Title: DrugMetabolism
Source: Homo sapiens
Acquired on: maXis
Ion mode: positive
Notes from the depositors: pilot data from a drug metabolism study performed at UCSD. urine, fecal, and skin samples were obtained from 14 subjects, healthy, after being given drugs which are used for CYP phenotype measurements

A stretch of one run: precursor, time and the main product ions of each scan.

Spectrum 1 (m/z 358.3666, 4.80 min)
#ProductMz I
358.364 1.000
356.265 0.056
355.131 0.042
341.359 0.049
337.005 0.042
334.743 0.081
320.864 0.088
315.291 0.118
314.797 0.042
299.244 0.053
299.137 0.049
290.978 0.060
290.075 0.081
281.242 0.062
254.892 0.042
244.837 0.051
184.889 0.222
161.131 0.060
155.013 0.079
133.088 0.060

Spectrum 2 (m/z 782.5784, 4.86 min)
#ProductMz I
779.536 0.088
739.036 0.061
727.219 0.052
726.562 0.096
693.353 0.052
688.226 0.055
684.106 0.116
668.438 0.055
654.606 0.066
634.629 0.072
625.189 0.085
578.057 0.063
567.859 0.096
537.337 0.085
497.155 0.066
445.209 0.066
440.385 0.138
373.734 0.074
373.063 0.077
345.222 0.099
317.199 0.074
270.877 0.066
185.073 0.110
184.072 1.000
184.039 0.069
183.024 0.102
163.041 0.083
160.154 0.061

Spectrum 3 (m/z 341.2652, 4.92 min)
#ProductMz I
341.261 1.000
282.175 0.070
229.048 0.053
227.131 0.062
184.071 0.084
163.905 0.077
162.896 0.041

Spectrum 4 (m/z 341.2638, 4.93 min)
#ProductMz I
341.266 1.000
324.056 0.078
282.145 0.078
280.043 0.067
264.262 0.139
245.230 0.119
243.105 0.106
234.946 0.064
226.123 0.047
184.072 0.083
158.952 0.058
154.051 0.092
147.113 0.111
135.079 0.061

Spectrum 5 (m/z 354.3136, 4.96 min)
#ProductMz I
351.319 0.069
349.309 0.185
333.302 0.050
332.307 0.340
331.302 1.000
313.274 0.200
309.236 0.058
296.281 0.050
295.281 0.075
293.192 0.058
289.257 0.052
264.271 0.069
253.228 0.050
243.168 0.094
225.201 0.075
210.184 0.069
177.972 0.071
167.176 0.079
164.109 0.071
163.106 0.073
147.084 0.340
129.072 0.069
125.058 0.058
117.078 0.069
99.061 0.096
94.038 0.067
89.043 0.081
77.003 0.108

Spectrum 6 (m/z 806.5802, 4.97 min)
#ProductMz I
806.570 0.705
804.548 0.073
778.497 0.022
746.477 0.026
742.020 0.021
733.200 0.028
726.988 0.022
710.547 0.031
710.044 0.029
654.014 0.022
647.493 0.030
609.317 0.033
599.116 0.021
585.060 0.035
521.244 0.026
479.324 0.023
462.709 0.040
447.309 0.031
421.234 0.029
408.769 0.029
389.112 0.026
331.157 0.025
259.994 0.038
186.078 0.029
185.080 0.020
184.071 1.000
160.910 0.033
104.105 0.033

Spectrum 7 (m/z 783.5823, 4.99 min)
#ProductMz I
783.583 0.222
780.545 0.085
766.365 0.046
745.263 0.060
742.099 0.049
725.531 0.037
711.243 0.035
670.008 0.058
654.279 0.039
648.979 0.042
537.018 0.037
498.280 0.070
448.939 0.046
433.861 0.042
420.698 0.037
384.737 0.055
380.847 0.042
377.270 0.056
352.297 0.060
332.026 0.072
311.217 0.035
299.088 0.056
225.876 0.049
185.127 0.076
185.071 0.058
184.071 1.000
165.141 0.053
156.107 0.056

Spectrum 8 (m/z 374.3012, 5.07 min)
#ProductMz I
374.306 1.000
357.311 0.096
357.167 0.087
338.172 0.048
208.857 0.050
191.007 0.078
165.991 0.048
159.080 0.110

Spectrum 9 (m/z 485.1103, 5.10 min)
#ProductMz I
482.349 0.143
452.280 0.154
439.856 0.291
439.265 0.137
396.732 0.088
383.321 0.165
344.221 0.110
341.300 0.132
331.081 0.121
321.237 0.137
312.075 0.093
311.296 0.137
303.183 0.093
282.257 0.236
281.255 0.181
268.910 0.209
265.049 0.154
263.123 0.154
253.125 0.209
245.230 0.220
239.114 0.148
182.890 0.126
172.143 0.187
171.137 1.000
153.127 0.346
132.983 0.104
89.062 0.214

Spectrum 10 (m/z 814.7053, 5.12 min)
#ProductMz I
814.698 0.130
810.671 0.055
806.538 0.039
775.892 0.052
774.992 0.037
768.363 0.043
727.046 0.043
679.428 0.042
652.495 0.043
641.315 0.061
625.717 0.042
603.345 0.069
530.856 0.051
472.320 0.037
424.246 0.039
420.715 0.042
411.121 0.060
390.682 0.046
353.285 0.078
339.228 0.039
331.089 0.049
185.076 0.208
184.072 1.000
146.909 0.055
125.000 0.094
117.963 0.040
113.121 0.060
80.949 0.048

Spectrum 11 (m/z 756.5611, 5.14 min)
#ProductMz I
756.557 0.758
753.347 0.111
720.493 0.097
719.156 0.101
713.052 0.077
655.323 0.081
619.080 0.111
567.735 0.107
546.953 0.117
499.239 0.104
491.297 0.091
450.272 0.121
431.296 0.101
428.812 0.081
427.809 0.077
425.388 0.097
423.317 0.084
418.810 0.084
413.238 0.104
369.228 0.087
324.987 0.101
304.807 0.094
287.219 0.077
196.873 0.158
185.075 0.111
184.072 1.000
125.002 0.117
117.963 0.148

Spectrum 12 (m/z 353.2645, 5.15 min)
#ProductMz I
351.227 0.151
338.339 0.080
332.302 0.220
331.304 1.000
314.294 0.077
313.292 0.245
295.276 0.206
293.119 0.088
265.274 0.179
255.062 0.091
251.272 0.093
228.183 0.107
219.066 0.093
191.003 0.085
185.078 0.113
185.009 0.077
178.118 0.088
147.079 0.096
132.092 0.091
131.089 0.242
127.118 0.132
127.089 0.091
113.077 0.360
111.117 0.102
109.055 0.132
101.042 0.099
99.113 0.082
99.061 0.093

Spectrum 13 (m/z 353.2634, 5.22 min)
#ProductMz I
353.263 1.000
349.311 0.087
332.312 0.084
331.302 0.588
318.819 0.071
313.287 0.427
313.243 0.096
296.292 0.053
295.277 0.180
290.259 0.105
289.980 0.087
280.268 0.096
264.276 0.124
245.874 0.084
211.237 0.102
184.073 0.235
158.964 0.149
151.156 0.077
149.097 0.124
147.083 0.183
142.974 0.096
131.087 0.217
127.103 0.099
107.049 0.068
101.044 0.096
99.061 0.211
77.007 0.062

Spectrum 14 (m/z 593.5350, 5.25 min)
#ProductMz I
593.535 1.000
590.450 0.090
577.521 0.130
576.523 0.213
575.519 0.256
541.430 0.054
519.051 0.070
512.728 0.056
465.365 0.058
457.148 0.051
413.340 0.058
367.830 0.069
365.269 0.063
353.145 0.054
325.224 0.051
312.986 0.052
312.177 0.067
310.307 0.081
296.202 0.085
263.245 0.074
263.131 0.056
261.040 0.058
247.121 0.061
246.235 0.061
199.032 0.058
186.993 0.049
159.068 0.051
155.107 0.070

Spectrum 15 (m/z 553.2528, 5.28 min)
#ProductMz I
553.256 1.000
551.637 0.311
551.312 0.080
550.625 0.288
532.735 0.063
530.295 0.061
526.819 0.072
515.371 0.094
515.177 0.068
514.433 0.049
503.418 0.055
457.120 0.067
423.234 0.049
419.172 0.065
411.190 0.067
407.348 0.065
386.736 0.061
377.339 0.047
313.291 0.065
296.325 0.057
264.261 0.061
250.180 0.053
239.163 0.137
223.057 0.072
217.873 0.065
196.857 0.055
187.109 0.072
97.102 0.065

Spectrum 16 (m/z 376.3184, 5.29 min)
#ProductMz I
376.314 1.000
341.157 0.073
320.931 0.062
312.868 0.069
307.019 0.114
275.087 0.076
107.090 0.110
80.946 0.060

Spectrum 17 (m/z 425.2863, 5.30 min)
#ProductMz I
425.283 1.000
423.454 0.083
405.305 0.076
394.400 0.081
373.198 0.076
361.056 0.097
249.180 0.078
239.982 0.078
235.129 0.059
223.088 0.093
209.241 0.088
194.935 0.090
135.023 0.078
82.944 0.045

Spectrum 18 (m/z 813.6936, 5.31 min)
#ProductMz I
813.688 0.229
809.586 0.068
799.117 0.020
797.687 0.025
795.661 0.023
768.514 0.025
738.404 0.031
725.607 0.024
702.537 0.037
650.368 0.030
645.655 0.033
640.167 0.031
627.593 0.026
592.689 0.022
587.546 0.023
572.692 0.020
569.204 0.025
565.393 0.024
522.862 0.038
513.030 0.038
485.817 0.025
480.790 0.032
447.315 0.028
387.892 0.026
378.146 0.030
185.080 0.089
184.072 1.000
183.787 0.023

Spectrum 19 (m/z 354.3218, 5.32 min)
#ProductMz I
349.316 0.122
347.842 0.054
336.153 0.061
332.307 0.227
331.926 0.054
331.304 1.000
317.283 0.076
314.296 0.139
313.290 0.477
313.025 0.059
305.149 0.059
295.282 0.061
293.266 0.048
245.118 0.059
243.211 0.065
223.089 0.052
169.150 0.087
149.091 0.072
147.084 0.126
131.086 0.305
127.094 0.076
122.060 0.081
117.074 0.068
114.079 0.059
99.062 0.074
95.015 0.052
85.103 0.061
79.020 0.065

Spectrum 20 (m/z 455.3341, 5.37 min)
#ProductMz I
455.329 1.000
453.348 0.044
441.368 0.044
439.399 0.067
437.356 0.090
432.206 0.093
403.356 0.173
387.329 0.064
373.237 0.077
365.789 0.046
359.323 0.062
353.264 0.049
332.291 0.077
316.164 0.080
315.177 0.070
312.172 0.052
293.243 0.067
257.189 0.046
239.166 0.041
236.041 0.064
185.078 0.077
184.876 0.062

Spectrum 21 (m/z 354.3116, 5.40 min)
#ProductMz I
349.309 0.067
336.289 0.067
333.301 0.057
332.302 0.220
331.302 1.000
329.281 0.059
313.291 0.274
312.274 0.085
295.269 0.065
289.264 0.059
281.102 0.052
262.040 0.085
205.154 0.041
173.132 0.083
163.111 0.078
161.136 0.075
158.974 0.116
140.147 0.103
135.124 0.072
135.082 0.078
131.087 0.067
128.983 0.075
117.073 0.121
113.078 0.090
84.087 0.052
77.005 0.078
75.026 0.160

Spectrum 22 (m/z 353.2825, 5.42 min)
#ProductMz I
351.223 0.712
351.089 0.260
349.314 0.452
332.311 0.575
331.289 0.685
331.173 0.548
314.297 0.685
295.922 0.219
295.272 1.000
285.257 0.260
213.035 0.507
200.994 0.849
189.002 0.425
187.028 0.274
177.004 0.384
173.007 0.493
170.993 0.315
169.039 0.356
167.170 0.397
156.979 0.438
129.074 0.575
121.065 0.438
111.118 0.493
99.061 0.890
90.976 0.520
81.068 0.425
77.005 0.698
75.024 0.356

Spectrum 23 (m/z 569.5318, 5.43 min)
#ProductMz I
569.532 1.000
567.576 0.013
567.397 0.017
567.258 0.010
566.558 0.029
562.190 0.009
553.519 0.012
553.490 0.013
551.524 0.044
551.366 0.010
543.115 0.009
426.845 0.009
383.261 0.009
353.198 0.009
332.306 0.008
331.296 0.011
317.273 0.009
311.310 0.009
310.323 0.012
302.220 0.009
299.238 0.008
283.277 0.021
282.287 0.008
271.870 0.008
267.201 0.012
239.229 0.008
127.092 0.013
117.035 0.008

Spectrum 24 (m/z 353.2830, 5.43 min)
#ProductMz I
351.260 0.105
351.221 0.093
349.314 0.099
349.191 0.151
335.652 0.127
332.323 0.096
332.175 0.160
331.304 1.000
331.179 0.120
314.301 0.304
314.180 0.160
313.285 0.220
270.108 0.099
258.866 0.120
229.743 0.096
225.193 0.099
209.085 0.105
197.188 0.099
189.005 0.244
174.986 0.093
147.082 0.223
131.088 0.114
123.119 0.090
114.092 0.090
99.059 0.120
97.101 0.105
95.014 0.190
85.046 0.102

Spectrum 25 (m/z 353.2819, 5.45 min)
#ProductMz I
351.253 0.317
351.221 0.217
350.198 0.333
349.310 0.367
349.237 0.267
349.192 0.342
331.302 1.000
315.156 0.225
314.293 0.408
314.198 0.225
313.291 0.825
295.275 0.233
264.262 0.392
241.299 0.208
223.099 0.217
209.177 0.225
191.112 0.325
182.086 0.233
173.009 0.225
147.081 0.466
131.084 0.516
129.071 0.225
123.120 0.292
117.067 0.283
113.082 0.267
100.062 0.300
95.007 0.242
75.025 0.450

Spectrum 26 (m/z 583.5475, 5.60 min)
#ProductMz I
583.546 1.000
581.401 0.154
581.361 0.170
580.405 0.149
580.378 0.181
568.636 0.223
547.480 0.138
543.357 0.176
478.330 0.138
447.382 0.154
438.194 0.149
348.173 0.160
337.156 0.218
336.155 0.160
323.249 0.245
299.144 0.133
299.027 0.144
296.093 0.213
287.160 0.298
283.103 0.154
279.160 0.149
269.209 0.149
265.175 0.138
243.215 0.181
217.029 0.165
187.103 0.261
184.071 0.197
137.058 0.154

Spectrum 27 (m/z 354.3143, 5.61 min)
#ProductMz I
333.302 0.227
332.307 0.324
331.305 1.000
314.289 0.110
313.311 0.184
312.329 0.127
296.274 0.067
295.279 0.375
271.155 0.100
270.989 0.070
268.119 0.064
265.268 0.064
229.199 0.117
216.919 0.084
173.142 0.090
135.086 0.147
129.099 0.067
128.097 0.130
127.092 0.090
114.081 0.084
113.080 0.100
97.101 0.130
95.014 0.124
75.023 0.090

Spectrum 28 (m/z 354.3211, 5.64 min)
#ProductMz I
354.326 0.276
344.294 0.085
332.304 0.171
331.303 1.000
314.294 0.265
313.297 0.300
312.275 0.085
308.898 0.097
301.250 0.150
295.282 0.197
289.228 0.109
276.233 0.109
267.239 0.103
209.167 0.126
184.073 0.129
183.158 0.132
165.052 0.118
163.113 0.126
160.964 0.091
129.075 0.082
118.068 0.085
118.055 0.082
117.069 0.109
114.085 0.094
99.062 0.112
81.067 0.100
77.006 0.088
75.028 0.109

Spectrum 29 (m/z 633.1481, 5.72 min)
#ProductMz I
633.151 1.000
630.239 0.050
596.334 0.042
519.254 0.041
488.200 0.039
466.408 0.042
448.127 0.040
373.097 0.071
373.055 0.041
359.064 0.044
358.066 0.137
357.067 0.165
355.054 0.069
349.268 0.052
335.148 0.052
332.110 0.042
301.076 0.045
298.088 0.056
287.105 0.037
281.206 0.050
266.997 0.069
265.268 0.046
235.199 0.041
235.095 0.051
223.062 0.072
186.994 0.041
151.088 0.042
149.042 0.080

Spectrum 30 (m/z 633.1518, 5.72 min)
#ProductMz I
633.150 1.000
631.461 0.028
631.384 0.020
630.246 0.024
595.410 0.018
524.910 0.017
500.146 0.023
466.698 0.025
447.136 0.018
415.439 0.023
375.324 0.019
374.106 0.047
373.098 0.129
372.104 0.050
371.110 0.019
358.072 0.040
357.066 0.062
356.070 0.029
355.066 0.048
299.077 0.024
283.066 0.024
277.218 0.018
240.111 0.020
225.065 0.044
223.056 0.041
179.134 0.022
98.103 0.017
80.945 0.023

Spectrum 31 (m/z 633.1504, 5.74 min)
#ProductMz I
633.151 1.000
631.486 0.035
631.446 0.029
631.377 0.029
630.245 0.041
477.182 0.027
447.120 0.052
445.170 0.034
405.221 0.029
375.081 0.042
374.100 0.094
373.091 0.080
372.107 0.039
371.103 0.033
358.067 0.068
357.060 0.113
356.068 0.041
350.278 0.055
331.102 0.065
329.242 0.052
319.218 0.028
299.064 0.029
298.079 0.047
287.110 0.027
287.010 0.035
285.013 0.026
266.992 0.032
223.064 0.074

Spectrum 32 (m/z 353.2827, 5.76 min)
#ProductMz I
351.252 0.400
337.304 0.223
331.299 1.000
317.284 0.294
314.322 0.247
313.284 0.223
296.074 0.259
295.280 0.200
266.006 0.212
219.163 0.212
217.026 0.306
184.069 0.259
147.045 0.282
131.085 0.365
113.075 0.353
102.012 0.518
89.039 0.376

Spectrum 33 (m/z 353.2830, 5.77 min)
#ProductMz I
353.281 1.000
351.243 0.091
332.298 0.055
331.303 0.124
329.329 0.082
319.224 0.030
315.297 0.053
313.291 0.078
313.185 0.048
301.250 0.034
289.254 0.061
287.811 0.032
246.236 0.032
218.100 0.051
209.055 0.065
194.123 0.078
129.067 0.059

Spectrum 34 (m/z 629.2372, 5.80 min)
#ProductMz I
629.237 0.397
627.408 0.059
616.467 0.036
565.123 0.035
539.299 0.035
507.159 0.043
502.266 0.046
501.378 0.070
463.271 0.039
446.116 0.042
392.309 0.043
373.188 0.062
372.099 0.055
357.063 0.059
355.057 0.053
344.103 0.066
343.105 0.482
335.152 0.056
332.105 0.310
331.100 1.000
329.248 0.066
299.140 0.055
297.125 0.053
295.143 0.034
280.260 0.057
263.222 0.045
184.886 0.034
137.000 0.045

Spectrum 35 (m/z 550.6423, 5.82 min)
#ProductMz I
548.617 0.490
548.416 0.638
544.006 0.830
532.508 0.575
531.439 0.511
531.032 1.000
519.720 0.617
515.335 0.681
513.371 0.702
505.415 0.617
505.030 0.702
478.323 0.660
470.333 0.511
409.266 0.638
343.772 0.511
337.140 0.490
333.242 0.553
329.230 0.873
327.937 0.723
320.117 0.936
319.240 0.745
284.030 0.511
265.224 0.766
255.197 0.511
216.108 0.468
204.108 0.894
139.038 0.532
137.054 0.638

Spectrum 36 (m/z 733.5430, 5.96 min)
#ProductMz I
731.320 0.022
730.587 0.018
729.555 0.027
729.485 0.025
713.169 0.018
678.311 0.023
664.455 0.067
663.472 0.021
654.161 0.029
646.800 0.023
547.820 0.019
524.489 0.026
486.676 0.032
452.213 0.021
448.916 0.030
445.111 0.028
422.704 0.034
408.766 0.018
393.105 0.025
378.345 0.021
338.342 0.029
335.228 0.026
187.080 0.021
184.071 1.000
183.992 0.025
183.972 0.027
151.071 0.028
143.007 0.019

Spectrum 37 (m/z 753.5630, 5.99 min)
#ProductMz I
711.383 0.029
709.386 0.031
692.502 0.022
685.328 0.021
624.960 0.018
612.540 0.018
611.545 0.106
492.147 0.025
473.125 0.019
466.332 0.028
413.200 0.018
395.469 0.018
392.289 0.152
391.302 0.027
363.284 0.020
362.276 0.135
361.272 0.280
330.282 0.023
307.299 0.023
295.309 0.018
294.314 0.022
287.242 0.020
203.172 0.018
185.071 0.025
184.072 1.000
163.149 0.019
146.979 0.028
86.095 0.021

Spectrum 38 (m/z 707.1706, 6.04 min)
#ProductMz I
707.169 1.000
705.592 0.054
703.598 0.020
702.937 0.016
646.429 0.015
449.114 0.017
448.124 0.019
447.110 0.023
446.108 0.019
431.086 0.028
430.110 0.019
429.088 0.019
373.099 0.068
372.098 0.053
371.102 0.040
362.026 0.015
357.066 0.023
356.078 0.019
355.064 0.025
299.058 0.021
298.088 0.017
286.011 0.018
227.067 0.018
223.064 0.043
195.070 0.018
186.078 0.015
185.079 0.023
184.072 0.279

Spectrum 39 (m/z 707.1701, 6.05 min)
#ProductMz I
707.171 1.000
705.613 0.024
703.569 0.026
663.453 0.022
525.581 0.018
449.119 0.021
447.122 0.038
446.131 0.019
445.120 0.016
431.089 0.066
429.087 0.021
374.097 0.035
373.103 0.056
372.100 0.021
371.100 0.023
357.066 0.051
356.069 0.026
355.059 0.020
300.061 0.025
299.056 0.018
297.081 0.019
285.008 0.016
268.000 0.026
225.058 0.024
224.079 0.021
223.065 0.039
185.075 0.052
184.071 0.323

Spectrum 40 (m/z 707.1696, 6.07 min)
#ProductMz I
707.173 1.000
705.598 0.167
705.400 0.043
704.589 0.149
704.353 0.047
703.580 0.062
637.986 0.036
635.361 0.038
447.110 0.055
445.260 0.045
443.071 0.040
431.089 0.043
430.095 0.069
375.092 0.045
374.238 0.046
373.100 0.088
357.073 0.075
355.066 0.036
318.130 0.040
299.086 0.045
281.050 0.043
271.208 0.052
241.817 0.039
202.853 0.046
185.080 0.078
184.071 0.525
82.944 0.036
80.946 0.046

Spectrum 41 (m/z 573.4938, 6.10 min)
#ProductMz I
573.501 1.000
571.445 0.058
570.361 0.066
566.912 0.044
559.486 0.170
557.463 0.102
531.305 0.049
503.299 0.060
502.345 0.049
461.203 0.071
455.312 0.084
437.185 0.053
388.220 0.069
371.330 0.044
361.157 0.055
345.199 0.082
274.938 0.066
265.104 0.049
242.840 0.073
238.188 0.062
236.832 0.069
218.926 0.080
163.900 0.051
155.116 0.082
137.057 0.073
122.099 0.066
119.084 0.117
97.100 0.060

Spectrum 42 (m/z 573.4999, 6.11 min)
#ProductMz I
573.496 1.000
571.307 0.038
571.157 0.042
570.449 0.072
557.476 0.045
547.190 0.045
544.778 0.042
531.204 0.058
513.405 0.037
509.528 0.049
493.707 0.038
447.443 0.054
447.354 0.040
437.415 0.035
434.792 0.048
431.228 0.055
400.698 0.045
383.327 0.041
341.161 0.035
284.292 0.054
268.213 0.042
252.905 0.037
250.912 0.040
221.156 0.059
184.069 0.040
158.971 0.047
113.094 0.045
101.075 0.054

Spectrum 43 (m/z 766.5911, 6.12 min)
#ProductMz I
764.556 0.077
764.471 0.074
756.170 0.066
752.795 0.077
750.667 0.074
725.258 0.093
644.657 0.079
632.629 0.085
630.552 0.066
629.537 0.077
629.321 0.069
624.478 0.069
601.499 0.111
585.133 0.095
479.157 0.069
446.121 0.085
407.245 0.090
405.752 0.114
364.033 0.082
341.283 0.093
332.299 0.069
312.917 0.069
227.172 0.069
196.870 0.085
186.078 0.069
184.072 1.000
164.008 0.161
90.976 0.087

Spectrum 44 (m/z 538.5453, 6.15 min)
#ProductMz I
538.543 0.186
536.460 0.043
532.053 0.016
521.432 0.018
520.533 0.024
498.291 0.017
497.278 0.020
489.811 0.052
482.467 0.022
478.340 0.018
428.797 0.016
392.312 0.016
363.796 0.029
330.113 0.028
310.303 0.050
300.306 0.149
299.305 0.652
284.286 0.046
283.280 0.272
283.239 0.015
282.278 1.000
281.296 0.327
255.242 0.021
254.816 0.017
244.055 0.019
202.857 0.017
133.075 0.021
80.955 0.020

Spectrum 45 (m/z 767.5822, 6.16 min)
#ProductMz I
765.450 0.053
759.559 0.053
717.700 0.105
711.375 0.053
709.437 0.053
643.526 0.068
635.925 0.059
630.553 0.057
629.594 0.068
606.429 0.057
597.045 0.051
522.783 0.082
488.275 0.057
455.910 0.089
443.255 0.055
406.844 0.065
395.152 0.053
329.244 0.097
316.047 0.061
309.173 0.055
279.221 0.049
252.871 0.061
195.102 0.053
184.072 1.000
181.023 0.089
164.004 0.120
152.001 0.089
142.944 0.049

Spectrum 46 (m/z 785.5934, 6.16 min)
#ProductMz I
785.595 0.060
783.577 0.152
782.570 0.324
782.376 0.012
781.565 0.104
780.530 0.012
723.496 0.012
722.483 0.029
651.711 0.012
619.522 0.014
619.472 0.014
599.496 0.018
598.495 0.029
526.312 0.012
520.331 0.011
504.344 0.014
496.333 0.012
478.324 0.014
381.268 0.019
284.968 0.012
284.817 0.016
279.271 0.017
219.171 0.023
185.076 0.080
184.072 1.000
183.976 0.018
146.979 0.026
86.097 0.016

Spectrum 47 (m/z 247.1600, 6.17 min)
#ProductMz I
245.093 0.040
225.943 0.019
217.876 0.027
207.152 0.049
191.039 0.035
189.112 0.055
165.107 0.049
162.903 0.038
148.086 0.075
126.116 0.019
125.090 0.081
124.086 1.000
104.930 0.045
80.949 0.062

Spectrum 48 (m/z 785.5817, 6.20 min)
#ProductMz I
785.592 0.032
783.578 0.067
782.567 0.228
782.187 0.016
781.558 0.095
773.204 0.016
729.477 0.019
722.482 0.043
643.535 0.012
620.493 0.015
619.535 0.022
599.493 0.021
598.496 0.040
577.515 0.017
576.511 0.014
575.500 0.021
502.329 0.012
443.251 0.012
401.726 0.017
395.010 0.012
381.310 0.012
367.162 0.012
284.815 0.011
186.082 0.014
185.074 0.048
184.072 1.000
104.106 0.017
86.097 0.015

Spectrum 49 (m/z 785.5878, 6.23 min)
#ProductMz I
785.586 0.110
783.571 0.138
783.190 0.013
782.567 0.283
781.557 0.149
725.469 0.011
724.461 0.010
723.487 0.030
722.470 0.036
647.562 0.010
643.500 0.016
605.487 0.014
598.483 0.043
592.494 0.011
577.511 0.026
533.890 0.011
372.737 0.010
365.276 0.013
317.225 0.014
186.077 0.021
185.076 0.122
184.072 1.000
183.838 0.017
146.979 0.041
100.115 0.017
86.098 0.012

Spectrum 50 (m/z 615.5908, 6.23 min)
#ProductMz I
615.586 1.000
613.457 0.128
600.665 0.075
586.854 0.094
559.524 0.064
558.438 0.075
545.714 0.058
541.209 0.119
456.971 0.075
447.924 0.072
410.260 0.069
406.270 0.047
405.300 0.072
388.774 0.075
337.200 0.061
318.945 0.053
310.935 0.075
284.809 0.086
281.232 0.056
278.913 0.044
276.916 0.092
250.046 0.072
216.919 0.069
187.907 0.058
171.115 0.064
133.086 0.178

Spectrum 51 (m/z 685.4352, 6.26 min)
#ProductMz I
685.438 1.000
677.622 0.025
647.388 0.028
619.539 0.042
618.570 0.037
567.629 0.026
540.282 0.028
537.789 0.040
525.433 0.044
521.106 0.030
516.723 0.032
511.722 0.023
511.415 0.030
459.085 0.038
446.880 0.032
437.196 0.027
412.003 0.031
393.185 0.029
354.272 0.023
295.192 0.036
293.097 0.031
288.830 0.029
250.172 0.024
237.078 0.049
184.072 0.028
182.998 0.041
175.032 0.033
136.043 0.031
